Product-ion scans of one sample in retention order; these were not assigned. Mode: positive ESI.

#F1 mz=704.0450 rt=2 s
strong (>30%): 644.0118
medium (5-30%): 85.0839 136.0625 167.0288 579.0079 622.0424 643.9426 645.0214 685.9670
weak (<5%): 256.0015 269.9969 384.9368 540.0118 646.0003

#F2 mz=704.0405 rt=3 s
strong (>30%): 644.0098
medium (5-30%): 436.8247 492.9235 602.0216 637.9657 645.0024
weak (<5%): 268.0856 473.9354 554.8552 677.9867

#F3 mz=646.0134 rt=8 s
strong (>30%): 644.0099
medium (5-30%): 201.0021 226.1539 330.9944 352.7285 360.8830 388.8785 582.0341 643.9473 646.0181
weak (<5%): 260.9913 320.1713 362.8591 510.0248

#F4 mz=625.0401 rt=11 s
strong (>30%): 622.0280 623.0314
medium (5-30%): 540.0051
weak (<5%): 477.9903

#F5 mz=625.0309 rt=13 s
strong (>30%): 622.0294 623.0330
medium (5-30%): 477.9936 540.0094
weak (<5%): 191.0755 558.0112

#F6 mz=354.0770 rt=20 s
strong (>30%): 174.0131 203.0512
medium (5-30%): 135.0014 152.0702 164.9286 174.0386 175.0133 176.0213 177.0633 187.1089 204.0595 219.0736 256.1260 269.1182
weak (<5%): 136.0350 148.9753 156.0695 172.0465 244.1593 248.9325 257.0502

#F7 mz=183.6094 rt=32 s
strong (>30%): 110.0694
medium (5-30%): 83.0504 91.0526 92.0584 93.0435 95.0488 97.9691 107.0494 111.0715 119.0492 123.0438 136.0733
weak (<5%): 112.0713

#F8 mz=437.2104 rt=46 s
strong (>30%): 110.0697 156.0755 437.2145
medium (5-30%): 136.0740 157.0787 203.1011 207.1106 269.1577 419.2023
weak (<5%): 86.0963 391.2050

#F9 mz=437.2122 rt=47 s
strong (>30%): 110.0696 156.0761 437.2116
medium (5-30%): 136.0733 157.0772 203.0997 207.1124 254.1480
weak (<5%): 141.0637 169.0604 391.2053

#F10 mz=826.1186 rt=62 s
strong (>30%): 188.0695 622.0298
medium (5-30%): 205.0970 623.0331

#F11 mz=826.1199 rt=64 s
strong (>30%): 188.0699 622.0295
medium (5-30%): 205.0959 623.0320
weak (<5%): 189.0715

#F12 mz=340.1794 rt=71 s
strong (>30%): 110.0694
medium (5-30%): 95.0634 123.0398 129.1020 131.0767 136.0735 147.0771 151.0845 155.0919 165.0544 169.0524 180.0744 195.1473 227.1023 244.1238 249.0994 266.1249 287.1300 288.1056 305.1335 322.1583 323.1448

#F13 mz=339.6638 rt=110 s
strong (>30%): 190.0609 235.0821 304.1014 322.1145
medium (5-30%): 110.0698 129.1038 130.0471 134.0684 165.0785 180.0793 191.0637 193.0714 217.0710 236.0695 236.0883 249.0988 292.0996 294.1174 305.1051 323.1092
weak (<5%): 174.0728 218.0517

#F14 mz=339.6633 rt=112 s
strong (>30%): 235.0805 304.1011
medium (5-30%): 84.0791 110.0724 130.0500 134.0698 165.0777 180.0742 190.0695 193.0709 212.0294 217.0697 236.0840 243.0762 244.1319 259.0820 277.1118 287.0739 294.1118 305.0906 322.1146 323.1190

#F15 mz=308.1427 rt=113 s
strong (>30%): 129.1010 205.0976 222.1212 240.1321
medium (5-30%): 84.0432 84.0753 86.0934 102.0530 111.0898 120.0856 130.0449 130.1028 139.0873 168.1032 177.0982 181.1009 194.1257 195.1123 223.1333 259.1470 268.1277 286.1438

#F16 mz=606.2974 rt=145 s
strong (>30%): 244.1294
medium (5-30%): 147.0768 173.1292 215.1384 217.0762 227.1018 245.0765 245.1306 346.1246
weak (<5%): 203.1028 243.1360 475.1737

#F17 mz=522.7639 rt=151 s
strong (>30%): 129.1016 148.0601 185.0909 235.0919 239.1502 240.1337 242.1478 332.1436 373.1693 444.2436 472.2432
medium (5-30%): 86.0951 131.1150 157.0956 217.0796 245.0778 314.1350 333.1480 355.1613 470.2220 483.2176 484.2027

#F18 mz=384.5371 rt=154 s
strong (>30%): 110.0702 155.0916 235.1170 249.0961 259.1326 266.1238
medium (5-30%): 101.0700 166.0599 181.0963 183.1489 191.0808 199.1070 207.1236 208.1063 217.1175 221.1021 237.1238 267.1270 315.1508 328.1405 345.1678 363.1784

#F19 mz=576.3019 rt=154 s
strong (>30%): 217.1179 235.1195 266.1243 314.1697 363.1763
medium (5-30%): 110.0704 155.0925 207.1217 218.1185 226.1191 245.1269 249.0985 259.1358 267.1282 315.1708 331.1588 364.1771 419.7197 428.2119 500.2366 573.3121 576.2990

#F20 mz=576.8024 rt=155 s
strong (>30%): 217.1186 235.1181 266.1242 314.1708 363.1778
medium (5-30%): 110.0705 155.0921 195.1129 218.1229 226.1196 245.1291 249.0968 259.1324 315.1673 331.1606 405.7217 419.7193 428.2143 429.2174 500.2388 573.3165 575.2827

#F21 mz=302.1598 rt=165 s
strong (>30%): 130.0481 136.0744 169.1325 197.1254 227.1038 233.1270 244.1288
medium (5-30%): 84.0385 98.0587 119.0452 132.0765 137.0735 147.0477 147.0740 159.0885 164.0679 167.1125 170.1368 215.1188 234.1296 245.1320 261.1232

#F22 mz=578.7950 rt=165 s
strong (>30%): 217.1180 314.1684
medium (5-30%): 110.0717 155.0908 195.1118 209.0927 218.1214 226.1170 235.1168 244.1282 259.1346 266.1236 315.1638 332.1610 337.1507 354.1788 363.1768 429.2130 456.7441 469.2018 578.7990
weak (<5%): 243.1402

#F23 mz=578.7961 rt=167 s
strong (>30%): 217.1182 314.1703
medium (5-30%): 110.0704 155.0911 203.1022 209.0924 218.1220 226.1182 231.0971 235.1179 244.1283 259.1335 266.1250 315.1636 331.1625 337.1519 363.1772 419.7177 469.2029 500.2360 576.2911 578.7938

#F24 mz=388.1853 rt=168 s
strong (>30%): 128.0685 148.0742 217.1321
medium (5-30%): 121.0621 127.0861 149.0752 155.0801 156.0860 218.1359 245.1279 273.1217 291.1342

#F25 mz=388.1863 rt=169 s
strong (>30%): 128.0701 148.0751 217.1327
medium (5-30%): 110.0702 121.0643 127.0845 130.0467 130.0662 136.0729 149.0784 155.0783 156.0837 183.1512 185.0895 207.1253 237.1293 244.1292 245.1301 273.1191 278.1220 291.1323 363.1792

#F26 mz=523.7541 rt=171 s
strong (>30%): 217.1183
medium (5-30%): 110.0720 129.0998 133.0593 171.1129 182.0457 198.1230 203.1021 218.1241 226.1251 227.1135 231.0974 244.0928 244.1279 283.1383 314.1704 376.1450 377.2101 394.1601 436.1811 490.2889
weak (<5%): 226.0832

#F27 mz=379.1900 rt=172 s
strong (>30%): 157.0952 185.0910 199.1064 227.1021 282.1451
medium (5-30%): 98.0573 110.0694 120.0759 129.1010 136.0743 139.0855 154.0475 167.1185 178.1324 195.1118 197.1251 215.1366 216.0960 217.0801 226.1198 264.1300 324.1542

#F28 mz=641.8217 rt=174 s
strong (>30%): 217.1176 314.1693
medium (5-30%): 110.0697 166.0587 195.1108 218.1211 235.1197 266.1224 269.1062 295.0887 315.1714 363.1783 366.1696 380.1691 380.6717 391.1707 397.1618 471.2435 485.2398 573.3134 631.2783 641.8242

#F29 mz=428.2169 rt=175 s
strong (>30%): 110.0698 144.0786 166.0602 171.0911 217.1165 235.1176 266.1227 269.1052 302.1423 363.1744 380.1716 397.1633
medium (5-30%): 155.0919 183.1454 207.1223 209.0902 241.1121 252.0778 259.1328 324.6536 380.6711 391.1697

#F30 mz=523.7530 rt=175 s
strong (>30%): 217.1184
medium (5-30%): 84.0795 110.0685 129.1015 130.0465 133.0601 201.1202 209.1022 218.1213 226.1191 227.1129 228.1137 229.1179 231.0963 244.0923 244.1263 245.1114 295.0955 359.1192 394.1609 436.1834 487.2127

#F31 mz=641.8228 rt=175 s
strong (>30%): 217.1173 314.1705
medium (5-30%): 110.0688 166.0589 183.1456 212.1026 218.1209 235.1147 244.1298 266.1213 269.1060 270.1079 315.1719 324.6560 327.1667 363.1747 380.1674 380.6739 397.1649 485.2320 485.7447 631.2769

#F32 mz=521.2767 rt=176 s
strong (>30%): 129.1001 201.1196 217.1174 245.1119
medium (5-30%): 110.0713 129.0678 133.0577 136.0726 171.0769 195.1153 216.0974 218.1221 227.1100 229.1218 231.0919 244.0907 244.1334 279.1379 342.0962 355.1962 359.1155 443.2106

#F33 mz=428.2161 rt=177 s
strong (>30%): 110.0700 217.1172 235.1200 266.1245 269.1074 324.6528 380.1715 397.1646
medium (5-30%): 101.0703 116.0723 144.0776 155.0897 166.0608 183.1479 197.1287 241.1122 252.0755 259.1380 302.1449 363.1772 380.6719 391.1728

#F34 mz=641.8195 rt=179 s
strong (>30%): 212.1019 217.1165 314.1679 327.1665
medium (5-30%): 116.0708 195.0773 201.1231 213.0862 229.1070 235.1144 244.1289 266.1256 269.1085 310.1435 315.1700 363.1714 380.1700 397.1656 485.2474 573.3299 602.0247 641.8167

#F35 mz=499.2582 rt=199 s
strong (>30%): 217.1175 314.1692 346.1522 363.1762 446.2158 474.2090
medium (5-30%): 110.0700 155.0910 181.0965 191.0814 195.1125 209.0921 218.1205 266.1240 296.1612 302.1610 315.1745 318.1555 328.6788 347.1539 364.1831 475.2126

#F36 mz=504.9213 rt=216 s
strong (>30%): 110.0698 150.0559 181.0971 207.1209 235.1192 252.0818 266.1244 269.1065 278.1511 363.1803 380.1720 397.1657
medium (5-30%): 133.0292 166.0616 183.1459 195.1141 241.1095 296.1595 380.6804 471.2425 485.2387 485.7454

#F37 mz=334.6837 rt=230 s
strong (>30%): 156.1014 167.0807 201.1226 212.1031 229.1541
medium (5-30%): 86.0964 96.0794 125.0694 139.0855 141.1012 150.0538 183.1485 184.1049 195.0758 202.1257 239.1395 263.1372 264.1327 267.1323 309.1438
weak (<5%): 183.1134 230.1557

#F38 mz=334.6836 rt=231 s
strong (>30%): 156.1011 167.0799 201.1223 212.1030 229.1542
medium (5-30%): 86.0949 122.0573 125.0688 139.0853 141.1012 166.0854 168.0833 183.1529 184.1069 195.0759 202.1272 230.1573 239.1355 264.1340 308.1609 309.1426 310.1438

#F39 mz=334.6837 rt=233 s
strong (>30%): 156.0997 167.0805 184.1049 201.1221 212.1027 229.1538
medium (5-30%): 86.0940 125.0703 139.0856 141.1008 142.0840 150.0525 157.1043 168.0823 183.1460 195.0734 213.1083 230.1552 239.1380 263.1370 309.1368 326.1717

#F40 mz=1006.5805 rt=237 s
strong (>30%): 439.2894
medium (5-30%): 211.1421 229.1539 324.2267 326.2067 440.2918
weak (<5%): 183.1486

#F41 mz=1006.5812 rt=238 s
strong (>30%): 439.2913
medium (5-30%): 183.1447 211.1441 229.1543 324.2263 325.2281 326.2035 440.2930

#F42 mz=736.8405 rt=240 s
strong (>30%): 211.1434 213.0876 230.1126 275.1442 293.1589 326.2058 377.1808 413.2050 439.3026 618.3614 702.3755
medium (5-30%): 183.0755 183.1498 217.0761 229.1519 231.1175 247.1560 265.1667 312.1125 394.1603 494.2123 503.2957

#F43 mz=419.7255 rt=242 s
strong (>30%): 155.0802 183.1499 213.0867 217.1331 230.1118 245.1272 252.1328 337.2204 399.1996
medium (5-30%): 120.0818 133.0628 156.0858 184.1505 218.1391 231.1130 240.1685 257.1282 302.1526 342.1845 349.1810 365.2173 400.2096

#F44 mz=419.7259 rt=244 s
strong (>30%): 155.0812 183.1483 213.0865 217.1329 230.1124 337.2231
medium (5-30%): 120.0800 127.0841 133.0558 184.1493 195.1136 231.1178 240.1693 245.1278 252.1320 253.1337 284.1345 338.2202 365.2162 371.2059 399.1993 400.2053

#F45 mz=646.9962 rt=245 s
strong (>30%): 120.0811 212.1399 226.1188 266.1247 296.1613 315.1474 323.1654 331.1599 344.1879 363.1786 419.7202 428.2159
medium (5-30%): 195.1115 278.1511 395.2312 405.7203 429.2174 468.2496 567.2922 567.8065 573.3155 617.3269

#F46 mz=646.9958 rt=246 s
strong (>30%): 266.1231 278.1548 331.1593 363.1767 395.2250 419.7191 428.2129 429.2117 468.2479 616.8306 617.3281
medium (5-30%): 120.0826 183.1468 195.1168 212.1340 227.1156 235.1145 296.1668 323.1693 558.2963 607.8336 628.2959

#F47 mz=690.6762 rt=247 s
strong (>30%): 226.1171 331.1590 428.2125
medium (5-30%): 120.0802 195.1110 212.1361 216.0963 235.1183 269.1047 278.1500 296.1582 323.1708 367.2319 380.1710 397.1646 429.2167 526.2700 632.8095 673.3378 673.8491 682.3529 682.8511

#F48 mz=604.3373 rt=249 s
strong (>30%): 147.0756 226.1185 248.1235 340.1604 453.2445 555.3121
medium (5-30%): 130.0480 173.1278 183.1480 211.1430 230.1117 308.1947 312.1883 341.1646 409.2400 425.2517 440.2473 454.2483 458.2619 537.3051 540.2723 556.3152

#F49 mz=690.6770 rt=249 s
strong (>30%): 226.1203 269.1080 428.2144
medium (5-30%): 120.0797 183.1488 195.1137 198.1215 235.1213 245.1318 278.1513 296.1594 323.1742 331.1592 363.1774 380.1694 397.1664 429.2157 485.2368 573.3093 623.8034 673.3331 682.3608

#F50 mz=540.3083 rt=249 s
strong (>30%): 200.1373 215.1383
medium (5-30%): 141.0982 155.0825 155.1160 183.1093 183.1470 195.1128 196.1179 197.1294 211.1429 216.1411 226.1169 229.1535 242.1152 268.1995 308.1976 311.1704 391.2279 426.2798 440.2493 537.3033

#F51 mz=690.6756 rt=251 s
strong (>30%): 229.1512 269.1068 278.1501 331.1592 397.1700 428.2119 429.2138
medium (5-30%): 120.0798 195.1146 216.0974 226.1168 234.1085 244.1320 245.1295 267.1318 366.1737 380.6702 395.2308 485.2391 624.3131 673.3445 682.3455

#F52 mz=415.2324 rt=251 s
strong (>30%): 188.0718 302.1493
medium (5-30%): 86.0972 125.0700 130.0549 155.0971 159.0961 162.0600 168.1205 173.1272 183.1439 197.1301 201.1245 205.0958 211.1457 229.1549 238.1253 273.1371 294.1082 303.1454 368.1345 385.7015

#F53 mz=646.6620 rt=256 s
strong (>30%): 266.1235 331.1619 363.1774 419.7205 428.2154 558.2941
medium (5-30%): 120.0790 195.1140 226.1179 259.1357 278.1497 313.1533 323.1724 332.1635 395.2242 429.2115 468.7454 558.7843 573.3183 616.8363 617.3270 628.2876

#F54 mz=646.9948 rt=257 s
strong (>30%): 110.0718 226.1196 266.1244 331.1610 363.1757 419.7178 428.2104
medium (5-30%): 155.0912 183.1516 195.1124 216.0976 217.0793 235.1159 278.1495 315.1515 323.1698 395.2321 429.2176 558.2911 567.7959 616.8337 628.2893

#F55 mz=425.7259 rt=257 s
strong (>30%): 132.0791 201.1379 229.1325 230.1117 257.1285 411.2021
medium (5-30%): 133.0602 155.0824 167.0785 202.1397 213.0867 215.1402 231.0990 236.1377 255.1127 258.1303 264.1360 314.1482 349.2170 412.1998
weak (<5%): 252.1634 286.1545

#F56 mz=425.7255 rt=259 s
strong (>30%): 132.0788 201.1389 229.1320 230.1127 257.1270 411.2027
medium (5-30%): 133.0605 133.0830 141.1042 155.0808 167.0809 183.1443 202.1421 213.0864 231.1174 258.1295 314.1490 349.2190 412.2076
weak (<5%): 129.1006

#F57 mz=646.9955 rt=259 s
strong (>30%): 195.1118 226.1170 266.1256 315.1475 363.1780 428.2162 429.2178 644.3037 645.3099
medium (5-30%): 155.0907 181.0980 235.1172 278.1471 296.1609 323.1615 331.1588 405.7192 419.7180 547.2551 567.3005 616.8309 628.3046

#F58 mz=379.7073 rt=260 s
strong (>30%): 199.1068 217.1321 245.1268
medium (5-30%): 118.0846 120.0790 141.1014 143.1165 148.0751 169.0955 169.1325 171.1128 183.1112 197.1277 200.1097 218.1372 227.1024 229.1162 246.1313 268.1661 326.1671 344.1860 374.1689

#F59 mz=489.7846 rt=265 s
strong (>30%): 173.1289 226.1185 229.1546 326.2063 340.1636
medium (5-30%): 86.0974 120.0799 198.1218 201.1230 213.1237 214.1379 227.1214 230.1568 243.1072 295.1436 312.1671 323.1317 327.2115 341.1714 408.2237 425.2490 453.2458

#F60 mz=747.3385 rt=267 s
strong (>30%): 244.1638 747.3376
medium (5-30%): 129.1040 147.1126 226.1510 229.1525 245.1651 260.0571 329.1163 357.1104
weak (<5%): 358.1028 358.1240

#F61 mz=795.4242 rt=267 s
strong (>30%): 230.1119 354.1667 439.2535 467.2503 468.2433 567.3121 680.3955
medium (5-30%): 169.1288 197.1280 198.1167 226.1189 231.1185 243.1323 325.1866 339.2090 371.1927 410.2705 438.2639 440.2539 568.3231 681.3799 698.4008

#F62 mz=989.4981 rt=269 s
strong (>30%): 229.1535 440.2476
medium (5-30%): 186.1221 212.1019 214.1179 428.2135 437.1638 438.1700 441.2499 522.2480 550.2519 552.2705 883.3705 989.4927
weak (<5%): 230.1614 343.1949 419.1576 429.2114 442.2497 532.2357 972.4648 974.5156

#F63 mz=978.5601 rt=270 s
strong (>30%): 326.2065 653.3591 978.5642
medium (5-30%): 214.1162 226.1190 229.1522 327.2092 340.1625 453.2412 496.2806 509.2022 522.2864 625.3682 635.3486 636.3420 650.2760 651.2814 654.3669 778.4324 779.4489 975.4736 976.4824

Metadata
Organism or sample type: Staphylococcus aureus
Mass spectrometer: impact
This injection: medium: RPMI + 10% LB; strain: LAC; time: 3.0 h; method: positive polarity, MS2
Title: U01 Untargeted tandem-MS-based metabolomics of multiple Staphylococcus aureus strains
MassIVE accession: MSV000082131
